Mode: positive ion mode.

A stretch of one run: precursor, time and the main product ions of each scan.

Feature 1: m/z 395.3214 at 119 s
++++ (over 60%) at m/z 195.1235.
+++ (25 to 60%) at m/z 196.1247	229.1556	237.1673	253.1903	293.2292	311.2403	377.3239.
++ (5 to 25%) at m/z 195.1439	198.1303	209.1299	211.1451	213.1630	215.1484	225.1599	241.1659	251.1862	252.1839	271.2048	378.3281	378.3390	393.3173.

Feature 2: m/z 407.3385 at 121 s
++++ (over 60%) at m/z 195.1236.
++ (5 to 25%) at m/z 196.1281	202.1288	207.2029	211.1859	213.0878	226.9522	226.9689	232.9065	250.1768	278.2183	288.1530	300.9017	307.9527	330.9005	337.1590	339.9221	352.2640	361.9576	392.3095	396.7518	407.3338.

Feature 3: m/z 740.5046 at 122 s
++++ (over 60%) at m/z 599.5042.
+++ (25 to 60%) at m/z 600.5086.
++ (5 to 25%) at m/z 226.9522	263.2351	306.2773	337.2697	601.5062.
+ (up to 5%) at m/z 245.2291	264.2431	307.2844	599.5847	600.5568.

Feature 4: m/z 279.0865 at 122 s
++++ (over 60%) at m/z 201.0461	219.0578.
+++ (25 to 60%) at m/z 201.0794	202.9994	236.0487.
++ (5 to 25%) at m/z 200.0038	205.0184	215.1440	219.0324	219.0868	219.9781	220.0486	220.9373	221.0560	221.2263	223.0213	235.1640	236.0334	238.0490	238.9090	243.2132	251.9296.

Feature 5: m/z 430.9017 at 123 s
++++ (over 60%) at m/z 226.9517.
+++ (25 to 60%) at m/z 429.3317.
++ (5 to 25%) at m/z 208.9431	211.0769	213.9780	224.9233	226.8905	226.9943	254.2919	254.9881	267.0614	267.1314	283.9743	296.8368	317.8770	339.1746	361.0000	370.9478	371.2800	395.2469	411.3083	429.3547.

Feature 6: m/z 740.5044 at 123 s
++++ (over 60%) at m/z 599.5042.
+++ (25 to 60%) at m/z 600.5074.
++ (5 to 25%) at m/z 263.2362	306.2806	337.2737	601.5079.
+ (up to 5%) at m/z 245.2254	307.2808	338.2779	599.5864.

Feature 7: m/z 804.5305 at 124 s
++++ (over 60%) at m/z 599.5026	621.4852.
+++ (25 to 60%) at m/z 600.5088	622.4915	745.4769.
++ (5 to 25%) at m/z 263.2366	465.2360	466.2431	502.3238	601.5131	623.4891	746.4780.
+ (up to 5%) at m/z 264.2411	599.5683	621.5532	621.5588	622.4499	622.5498	622.5771	747.4860	784.4628	784.4866.

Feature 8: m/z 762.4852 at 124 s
++++ (over 60%) at m/z 599.5007	621.4884.
+++ (25 to 60%) at m/z 600.5025	622.4938.
++ (5 to 25%) at m/z 245.2405	263.2363	264.2415	439.2226	457.2337	575.5010	599.5391	601.5141	621.5245	719.4585	720.4724.
+ (up to 5%) at m/z 226.9492	276.2694	458.2201	599.4637	623.4805	623.5312	639.4955.

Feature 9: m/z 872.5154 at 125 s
++++ (over 60%) at m/z 621.4865	804.5491.
+++ (25 to 60%) at m/z 599.5001	622.4888	745.4802	746.4825	805.5549.
++ (5 to 25%) at m/z 465.2331	600.5065	623.4956	745.4379	747.4824	806.5621.
+ (up to 5%) at m/z 263.2350	439.2183	502.3268	524.3036	601.5112	621.5475	622.5422	784.4908	804.6300.

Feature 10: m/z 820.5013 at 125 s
++++ (over 60%) at m/z 599.5106	761.4466	784.4958.
+++ (25 to 60%) at m/z 600.5074	621.4828	762.4457	762.4628	785.4760	804.5458.
++ (5 to 25%) at m/z 221.0690	226.9525	245.0735	440.2231	473.1983	502.3284	601.5128	622.4888	761.4241	761.5137	763.4415	763.4723	786.4952.

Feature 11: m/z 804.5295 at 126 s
++++ (over 60%) at m/z 599.5029	621.4857.
+++ (25 to 60%) at m/z 600.5062	622.4871	745.4813.
++ (5 to 25%) at m/z 263.2348	465.2377	466.2418	502.3291	601.5148	622.5255	623.4931	746.4792.
+ (up to 5%) at m/z 207.1750	503.3322	524.3145	599.5653	621.5719	622.5572	747.4774.

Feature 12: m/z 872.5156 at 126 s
++++ (over 60%) at m/z 621.4870	745.4758	804.5529.
+++ (25 to 60%) at m/z 599.5072	622.4888	746.4802	805.5549.
++ (5 to 25%) at m/z 465.2409	600.5103	621.5503	623.4932	747.4876	804.6340	805.6202	806.5536.
+ (up to 5%) at m/z 263.2361	466.2495	502.3284	524.3096	601.5022	745.5324	804.6926.

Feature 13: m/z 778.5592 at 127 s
++++ (over 60%) at m/z 502.3323	520.3389.
+++ (25 to 60%) at m/z 496.3246	599.5031.
++ (5 to 25%) at m/z 337.2725	443.2575.

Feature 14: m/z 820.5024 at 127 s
++++ (over 60%) at m/z 599.5040	761.4586	762.4635	804.5698.
+++ (25 to 60%) at m/z 221.0672	226.9497	263.2314	524.8544	600.4927	622.4852	762.4401	763.4718	778.5701	784.4807	785.4936	799.5341	804.5242	805.5468	805.5671	818.5296.
++ (5 to 25%) at m/z 247.0479	512.9056.

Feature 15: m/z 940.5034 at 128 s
++++ (over 60%) at m/z 804.5490	805.5494.
+++ (25 to 60%) at m/z 621.4861	745.4840	778.5911.
++ (5 to 25%) at m/z 445.0772	502.3324	599.4995	599.5117	600.5098	621.5809	622.5016	623.4962	746.4851	746.5074	778.5610	780.5823	782.5753	804.5967	804.6206	806.5614	873.5548.

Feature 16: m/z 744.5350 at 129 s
++++ (over 60%) at m/z 600.5016	601.5057.
+++ (25 to 60%) at m/z 741.5229	742.5317.
++ (5 to 25%) at m/z 226.9552	242.9262	245.2213	263.2361	264.2657	277.2737	389.0176	405.2490	414.8333	482.3194	599.5056	601.5342	602.5225	627.5178	678.5934	685.4341	686.4380	742.5597.

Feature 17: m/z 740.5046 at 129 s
++++ (over 60%) at m/z 599.4984.
+++ (25 to 60%) at m/z 600.5060.
++ (5 to 25%) at m/z 226.9516	263.2356	306.2790	337.2725	601.5046.
+ (up to 5%) at m/z 225.1323	226.9828	245.2265	263.2514	264.2400	276.2685	277.2707	306.2988	338.2778	362.9273	425.2980	430.9135	478.2877	599.5938	601.5588.

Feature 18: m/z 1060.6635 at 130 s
++++ (over 60%) at m/z 638.6092.
+++ (25 to 60%) at m/z 639.6167.
++ (5 to 25%) at m/z 226.9515	638.6685	640.6212	804.5502	898.6352	899.6427.
+ (up to 5%) at m/z 282.2779	300.2950	621.4604	621.4828	621.5043	638.6964	638.7262	639.6791	678.5958	745.4786	784.4962	785.4786	805.5444	1060.6498.

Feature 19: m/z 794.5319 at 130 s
++++ (over 60%) at m/z 226.9508.
+++ (25 to 60%) at m/z 599.5077	782.5826.
++ (5 to 25%) at m/z 224.1664	272.9371	288.9253	362.9222	513.8404	550.9220	561.9546	563.2297	578.8154	600.5104	693.7834	723.2045	729.5167	746.5018	778.5793	783.5939	784.5899	791.5428	792.5386.

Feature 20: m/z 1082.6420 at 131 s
++++ (over 60%) at m/z 445.0685.
+++ (25 to 60%) at m/z 226.9528	283.0197	804.5552.
++ (5 to 25%) at m/z 198.9573	362.9193	445.1081	445.1279	548.8195	566.8220	660.5928	740.5618	745.4766	779.5887	784.4945	805.5422	820.5158	873.5329	920.5797	920.6206	921.6426	941.5345.

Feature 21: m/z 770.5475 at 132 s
++++ (over 60%) at m/z 226.9513	599.5074	600.5095	767.5842	768.5475.
+++ (25 to 60%) at m/z 362.9285	767.5458	768.5932	768.6138.
++ (5 to 25%) at m/z 205.0776	226.9989	263.2344	263.2439	284.9450	286.9294	301.1354	377.2335	437.8761	576.0786	599.5422	702.8571	767.6484.

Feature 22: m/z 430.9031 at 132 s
++++ (over 60%) at m/z 226.9516.
++ (5 to 25%) at m/z 202.0592	214.9824	229.0029	280.8923	294.8746	295.0750	295.8855	297.0637	332.9221	335.8982	342.9430	362.9248	369.9137	370.9478	371.2810	371.3105	373.2895	381.8021	387.9736	401.9952	429.2485.

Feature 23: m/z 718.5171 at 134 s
++++ (over 60%) at m/z 603.5383.
+++ (25 to 60%) at m/z 604.5369.
++ (5 to 25%) at m/z 226.9509	263.2346	341.3015	421.2684	575.5030	576.5176	604.5074	605.5403.
+ (up to 5%) at m/z 245.2267	267.2715	337.2630	417.2390	603.6268	604.5812	716.5372.

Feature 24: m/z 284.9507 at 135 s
++++ (over 60%) at m/z 195.0940	196.0852	201.1007	204.9066	207.1257	208.2288	213.1235	214.9397	215.9239	216.0071	219.1094	227.1119	227.9339	230.9529	242.9602	242.9793	249.1504	251.1600	251.1939	268.1507	270.2881	270.8572.

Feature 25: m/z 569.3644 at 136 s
++++ (over 60%) at m/z 226.9511.
+++ (25 to 60%) at m/z 260.9268	371.2255	372.2280.
++ (5 to 25%) at m/z 227.1973	239.9465	266.9038	291.9672	294.9330	314.9088	315.0229	362.9164	388.9089	400.8696	401.8141	412.2541	418.9277	461.2966	524.8863	543.8462	556.2754	567.4037.

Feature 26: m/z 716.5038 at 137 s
++++ (over 60%) at m/z 575.5054.
+++ (25 to 60%) at m/z 576.5087.
++ (5 to 25%) at m/z 263.2357	577.5172	603.5361	604.5358.
+ (up to 5%) at m/z 239.2370	245.2281	306.2784	313.2733	337.2735	575.5801	576.5743.

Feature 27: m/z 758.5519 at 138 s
++++ (over 60%) at m/z 226.9520	276.2697	439.2273	504.2457.
+++ (25 to 60%) at m/z 276.2647	301.2101	325.2155	415.2164	437.2003	440.2301	480.2397	483.2646	496.3338	502.3292	504.2682	505.2481	575.4875	717.4320	717.4507	718.4428	738.5978	756.5350.

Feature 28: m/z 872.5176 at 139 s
++++ (over 60%) at m/z 760.4889.
+++ (25 to 60%) at m/z 621.4871	745.4746	761.4765	761.4942	804.5293	804.5621.
++ (5 to 25%) at m/z 226.9557	272.1053	317.9362	385.3037	446.8205	465.2407	575.5142	599.5133	622.4876	666.6776	760.5669	760.5876	762.5020	805.5756	837.4234.

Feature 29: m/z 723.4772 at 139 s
++++ (over 60%) at m/z 723.4872.
+++ (25 to 60%) at m/z 226.9527	385.3083	465.2271	603.5311	605.5430	625.5201.
++ (5 to 25%) at m/z 234.1768	261.7096	272.9574	283.1674	288.9200	415.2267	415.2418	442.4566	473.8482	487.7813	530.3899	550.8369	575.4956	582.8417	669.5117.

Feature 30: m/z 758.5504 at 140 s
++++ (over 60%) at m/z 415.2216	439.2257	496.3406	504.2423.
+++ (25 to 60%) at m/z 325.2122	497.3399	504.2567	575.4976	575.5095.
